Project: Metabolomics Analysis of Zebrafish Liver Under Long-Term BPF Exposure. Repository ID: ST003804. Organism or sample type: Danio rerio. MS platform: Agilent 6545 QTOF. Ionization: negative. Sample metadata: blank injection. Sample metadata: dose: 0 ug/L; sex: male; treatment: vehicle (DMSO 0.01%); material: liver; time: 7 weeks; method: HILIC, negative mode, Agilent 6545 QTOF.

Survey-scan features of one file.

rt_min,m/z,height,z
0.94,473.3,7.9e3,1
0.94,339.2,6.6e3,1
0.94,321.2,6.4e3,1
0.94,265.1,5.6e3,1
0.94,297.2,4.0e3,1
0.94,773.5,1.0e3,-
0.94,535.3,8.7e2,-
0.94,279.2,7.6e2,-
0.94,315.1,5.7e2,-
0.94,434.2,5.3e2,-
0.94,495.2,3.1e2,-
0.96,283.3,4.1e4,1
0.96,719.5,1.6e3,1
0.96,362.2,1.5e3,-
0.96,388.2,4.2e2,-
0.98,327.2,4.4e4,1
0.98,834.5,1.0e4,1
0.98,605.4,2.2e3,1
0.98,229.1,5.0e2,-
0.98,311.3,4.8e2,-
0.98,862.6,3.7e2,-
0.99,255.2,1.1e5,1
0.99,883.5,1.6e4,1
0.99,885.6,1.5e4,1
0.99,281.2,1.5e4,1
0.99,279.2,1.1e4,1
0.99,301.2,5.4e3,1
0.99,806.5,5.2e3,1
0.99,881.5,3.4e3,1
0.99,303.2,2.1e3,1
0.99,857.5,1.4e3,1
0.99,909.5,1.4e3,1
0.99,305.2,1.1e3,-
0.99,855.5,1.0e3,1
0.99,253.2,9.5e2,-
0.99,911.6,7.6e2,-
0.99,907.5,7.3e2,-
0.99,269.2,7.2e2,-
0.99,832.5,5.0e2,-
0.99,277.2,4.8e2,-
0.99,299.2,3.9e2,-
0.99,307.3,3.6e2,-
0.99,129.1,3.0e2,-
1.01,249.0,4.9e4,-
1.01,429.4,1.1e4,1
1.01,712.3,4.5e2,-
1.01,684.3,3.6e2,-
1.02,790.5,5.5e3,1
1.02,697.3,3.8e3,1
1.02,788.5,2.1e3,1
1.02,309.2,1.4e3,-
1.02,786.5,1.3e3,1
1.02,227.2,1.1e3,-
1.02,269.1,1.0e3,-
1.02,535.5,6.9e2,-
1.02,125.9,5.5e2,-
1.02,87.0,4.9e2,-
1.02,536.4,4.7e2,-
1.02,740.3,3.8e2,-
1.04,293.2,3.2e4,1
1.04,762.5,1.8e4,1
1.04,336.3,3.0e3,1
1.04,736.5,1.6e3,1
1.04,746.5,1.1e3,-
1.04,242.2,8.0e2,-
1.04,738.5,7.0e2,-
1.04,776.5,5.0e2,-
1.04,236.1,4.9e2,-
1.06,515.3,6.0e3,1
1.06,938.6,9.7e2,1
1.06,199.2,6.0e2,-
1.06,960.6,5.6e2,1
1.06,205.2,4.9e2,-
1.06,816.5,4.9e2,1
1.06,878.6,3.6e2,-
1.07,866.6,8.3e4,1
1.07,892.6,5.9e3,1
1.07,850.6,3.7e3,1
1.07,890.6,2.9e3,1
1.07,852.6,2.2e3,1
1.07,894.6,2.1e3,1
1.07,844.6,1.3e3,1
1.07,864.5,9.7e2,1
1.07,846.6,8.9e2,1
1.07,912.5,8.7e2,1
1.07,824.5,7.5e2,1
1.07,802.6,7.1e2,-
1.07,848.6,6.7e2,-
1.07,882.6,5.6e2,-
1.07,876.6,5.5e2,-
1.07,888.5,3.6e2,-
1.07,920.6,3.3e2,-
1.09,820.6,1.4e4,1
1.09,840.5,8.5e3,1
1.09,818.6,7.1e3,1
1.09,804.6,1.1e3,1
1.09,880.6,1.0e3,1
1.09,794.6,4.5e2,-
1.09,826.6,3.8e2,-
1.11,143.1,4.7e2,-
1.12,171.1,2.1e3,-
1.12,803.6,3.1e2,-
1.14,157.1,5.6e3,1
1.14,226.2,8.3e2,-
1.14,873.7,4.0e2,1
1.19,531.3,4.8e5,1
1.19,763.6,3.4e3,1
1.19,529.3,2.5e3,1
1.19,238.1,5.2e2,-
1.19,381.2,4.2e2,-
1.19,155.1,3.5e2,-
1.21,113.0,2.9e3,-
1.21,143.1,1.4e3,-
1.21,69.0,5.1e2,-
1.21,481.2,4.2e2,-
1.21,735.5,3.8e2,-
1.21,545.3,3.7e2,-
1.22,498.3,4.3e3,1
1.24,517.3,8.7e2,-
1.24,352.3,5.9e2,-
1.24,650.4,5.6e2,-
1.24,214.0,4.7e2,-
1.24,239.1,2.9e2,-
1.26,582.3,3.8e3,-
1.26,628.3,3.0e3,1
1.26,584.4,2.5e3,-
1.26,480.3,2.5e3,-
1.26,619.3,2.1e3,-
1.26,524.3,1.8e3,-
1.26,129.1,1.2e3,-
1.26,643.3,6.5e2,-
1.26,185.0,5.2e2,-
1.27,556.3,6.4e4,1
1.27,91.0,1.0e4,1
1.27,547.3,3.9e3,1
1.27,452.3,3.8e3,-
1.27,103.0,3.6e3,-
1.27,540.3,3.5e3,-
1.27,580.3,2.1e3,-
1.27,409.2,2.0e3,-
1.27,237.1,1.6e3,-
1.27,617.3,1.6e3,-
1.27,599.3,1.4e3,-
1.27,75.0,5.9e2,-
1.29,514.3,1.5e4,1
1.29,242.1,4.8e3,-
1.29,208.1,3.1e3,-
1.29,115.1,9.6e2,-
1.29,97.0,6.4e2,-
1.29,101.1,5.7e2,-
1.32,84.0,2.1e3,-
1.32,89.0,1.3e3,-
1.32,171.0,9.6e2,-
1.32,184.1,7.2e2,-
1.34,140.1,5.6e2,-
1.34,229.1,3.7e2,-
1.36,169.1,9.2e2,-
1.36,215.1,6.3e2,-
1.36,343.1,5.8e2,-
1.36,210.9,3.6e2,-
1.37,154.9,8.0e2,-
1.37,208.9,7.8e2,-
1.39,173.0,4.5e3,1
1.41,705.3,6.6e3,1
1.41,232.9,5.8e2,-
1.42,560.9,6.8e2,-
1.46,783.2,4.5e2,-
1.46,562.9,3.1e2,-
1.51,513.2,3.9e2,-
1.51,109.0,3.0e2,-
1.52,105.9,3.9e2,-
1.56,336.9,9.4e2,-
1.56,485.1,6.2e2,-
1.59,157.1,6.2e2,-
1.59,87.0,4.1e2,-
1.59,284.3,2.9e2,-
1.61,75.0,3.3e2,-
1.65,337.9,4.6e3,1
1.65,339.9,2.0e3,-
1.65,136.0,8.8e2,-
1.65,426.8,3.0e2,-
1.67,325.2,1.7e3,1
1.69,258.9,1.3e3,-
1.69,199.0,9.6e2,-
1.69,101.0,8.3e2,-
1.69,256.2,5.4e2,-
1.69,834.5,3.7e2,-
1.69,885.5,3.7e2,-
1.70,866.6,8.6e2,1
1.70,213.1,7.9e2,-
1.70,297.2,7.8e2,-
1.70,115.1,5.6e2,-
1.70,205.9,5.4e2,-
1.70,762.5,4.9e2,-
1.70,171.0,4.2e2,-
1.72,166.1,8.9e3,1
1.72,311.2,1.8e3,-
1.72,113.0,1.5e3,-
1.72,293.2,6.4e2,-
1.72,820.6,4.7e2,-
